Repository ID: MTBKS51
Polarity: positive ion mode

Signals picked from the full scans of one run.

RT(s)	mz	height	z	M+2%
1011	507.466	1.6e2	-	-
1011	662.653	1.6e2	-	-
1011	567.555	1.6e2	-	-
1011	640.565	1.5e2	-	-
1011	668.608	1.4e2	-	-
1011	491.429	1.4e2	-	-
1011	543.451	1.3e2	-	-
1011	527.428	1.1e2	-	-
1011	468.379	1.1e2	-	-
1011	728.592	9.3e1	-	-
1011	597.610	8.3e1	-	-
1011	102.092	8.2e1	-	-
1011	489.345	7.6e1	-	-
1011	541.144	5.8e1	-	-
1011	694.721	5.5e1	-	-
1011	442.437	4.4e1	-	-
1011	657.563	1.6e2	-	-
1011	676.661	1.5e2	-	-
1011	515.432	1.1e2	-	-
1011	473.382	1.1e2	-	-
1011	597.501	9.3e1	-	-
1011	617.479	9.1e1	-	-
1011	422.370	8.7e1	-	-
1011	550.184	8.3e1	1	-
1011	352.311	5.3e1	-	-
1011	705.699	5.3e1	-	-
1012	523.496	1.7e2	-	-
1012	575.520	1.5e2	-	-
1012	581.580	1.4e2	-	-
1012	585.498	1.4e2	-	-
1012	559.482	1.3e2	-	-
1012	678.678	1.2e2	-	-
1012	439.395	1.2e2	-	-
1012	499.404	1.1e2	-	-
1012	501.412	1.1e2	-	-
1012	411.365	8.5e1	-	-
1012	784.660	7.4e1	-	-
1012	716.549	6.4e1	-	-
1012	313.244	5.7e1	-	-
1012	428.414	3.9e1	-	-
1012	583.494	1.0e2	-	-
1012	402.302	6.5e1	-	-
1012	458.371	5.1e1	-	-
1012	717.559	5.0e1	-	-
1012	720.720	4.9e1	-	-
1013	565.546	1.7e2	-	-
1013	584.501	1.5e2	-	-
1013	474.408	9.1e1	-	-
1013	470.467	8.4e1	-	-
1013	754.673	6.5e1	-	-
1013	703.689	6.0e1	-	-
1013	598.535	1.6e2	-	-
1013	547.497	1.5e2	-	-
1013	553.545	1.4e2	-	-
1013	459.355	1.2e2	-	-
1013	617.585	1.1e2	-	-
1013	426.398	8.5e1	-	-
1013	679.690	7.3e1	-	-
1013	649.528	6.8e1	-	-
1013	514.533	6.2e1	-	-
1013	789.624	6.1e1	-	-
1013	217.110	6.0e1	-	-
1013	355.305	5.4e1	-	-
1013	735.581	5.3e1	-	-
1013	412.392	4.7e1	-	-
1014	674.650	1.4e2	-	-
1014	489.413	1.3e2	-	-
1014	611.526	9.2e1	-	-
1014	742.628	8.8e1	-	-
1014	624.528	8.6e1	-	-
1014	399.317	8.4e1	-	-
1014	801.633	4.8e1	-	-
1014	533.473	1.6e2	-	-
1014	451.401	1.3e2	-	-
1014	436.395	1.0e2	-	-
1014	582.491	9.5e1	-	-
1014	567.470	9.2e1	-	-
1014	474.399	8.8e1	-	-
1014	637.634	8.5e1	-	-
1014	638.548	7.9e1	-	-
1014	419.330	7.5e1	-	-
1014	369.324	7.2e1	-	-
1015	526.535	1.5e2	-	-
1015	460.381	7.6e1	-	-
1015	567.457	7.3e1	-	-
1015	426.405	6.5e1	-	-
1015	457.353	6.2e1	-	-
1015	383.339	6.2e1	-	-
1015	504.452	1.6e2	-	-
1015	680.704	7.5e1	-	-
1015	497.383	6.3e1	-	-
1015	547.395	5.8e1	-	-
1016	629.553	1.4e2	-	-
1016	789.464	1.1e2	-	-
1016	540.450	9.9e1	-	-
1016	639.549	9.9e1	-	-
1016	666.681	9.4e1	-	-
1016	514.437	8.9e1	-	-
1016	616.467	8.6e1	-	-
1016	408.363	7.7e1	-	-
1016	533.370	7.0e1	-	-
1016	719.554	6.4e1	-	-
1016	584.603	7.4e1	-	-
1016	377.308	6.0e1	-	-
1016	730.589	5.2e1	-	-
1016	427.314	4.2e1	-	-
1017	587.505	1.7e2	-	-
1017	779.550	9.7e1	-	-
1017	713.616	9.6e1	-	-
1017	624.537	9.2e1	-	-
1017	743.437	7.9e1	-	-
1017	706.712	6.4e1	-	-
1017	598.632	5.0e1	-	-
1017	652.670	1.2e2	1	-
1017	741.647	6.5e1	-	-
1017	763.567	5.3e1	-	-
1017	430.335	4.5e1	-	-
1017	352.313	4.5e1	-	-
1018	637.645	8.7e1	-	-
1018	625.649	6.2e1	-	-
1018	442.429	4.9e1	-	-
1018	432.365	4.3e1	-	-
1018	423.366	1.0e2	-	-
1018	596.511	1.0e2	-	-
1018	609.509	9.0e1	-	-
1018	569.584	8.8e1	-	-
1018	553.459	8.1e1	-	-
1018	349.294	5.0e1	-	-
1019	441.364	1.4e2	-	-
1019	583.603	1.1e2	-	-
1019	405.321	9.9e1	-	-
1019	367.315	6.7e1	-	-
1019	598.525	1.4e2	-	-
1019	595.503	1.1e2	-	-
1019	596.502	1.1e2	-	-
1019	392.309	9.7e1	-	-
1020	545.472	1.5e2	-	-
1020	666.593	8.2e1	-	-
1020	788.631	7.9e1	-	-
1020	457.359	7.7e1	-	-
1020	733.558	6.7e1	-	-
1020	409.356	6.5e1	-	-
1020	406.334	1.2e2	-	-
1020	467.432	1.2e2	-	-
1020	688.671	1.0e2	-	-
1020	488.420	9.9e1	-	-
1020	639.526	9.3e1	-	-
1020	617.477	8.0e1	-	-
1020	384.352	7.9e1	-	-
1020	193.164	7.7e1	-	-
1020	789.620	6.5e1	-	-
1020	211.174	6.2e1	-	-
1020	175.153	6.0e1	-	-
1021	475.399	1.3e2	-	-
1021	703.560	1.2e2	-	-
1021	499.410	1.1e2	-	-
1021	226.189	1.1e2	-	-
1021	448.392	9.8e1	-	-
1021	322.316	8.7e1	-	-
1021	584.619	7.0e1	-	-
1021	250.184	6.8e1	-	-
1021	934.724	5.2e1	-	-
1021	427.403	5.2e1	-	-
1021	465.422	1.4e2	-	-
1021	581.477	9.4e1	-	-
1021	717.569	8.1e1	-	-
1021	431.332	6.8e1	-	-
1022	629.551	1.6e2	-	-
1022	643.554	1.6e2	-	-
1022	678.686	1.5e2	-	-
1022	527.433	1.4e2	-	-
1022	583.483	1.2e2	-	-
1022	312.331	1.2e2	-	-
1022	555.450	1.2e2	-	-
1022	419.335	1.0e2	-	-
1022	539.440	9.5e1	-	-
1022	704.699	9.1e1	-	-
1022	514.433	9.0e1	-	-
1022	782.674	7.4e1	-	-
1022	718.571	6.2e1	-	-
1022	619.431	5.9e1	-	-
1022	519.460	1.6e2	-	-
1022	598.534	1.6e2	-	-
1022	649.632	1.5e2	-	-
1022	655.558	1.1e2	-	-
1022	624.533	1.0e2	-	-
1022	713.607	9.5e1	-	-
1022	738.654	7.4e1	-	-
1022	427.397	5.9e1	-	-
1022	442.445	5.8e1	-	-
1022	355.235	5.1e1	-	-
1023	490.436	1.7e2	-	-
1023	613.530	1.6e2	-	-
1023	712.624	1.5e2	-	-
1023	476.419	1.5e2	-	-
1023	699.599	1.5e2	-	-
1023	685.590	1.4e2	-	-
1023	502.435	1.2e2	-	-
1023	509.372	1.1e2	-	-
1023	380.330	1.0e2	-	-
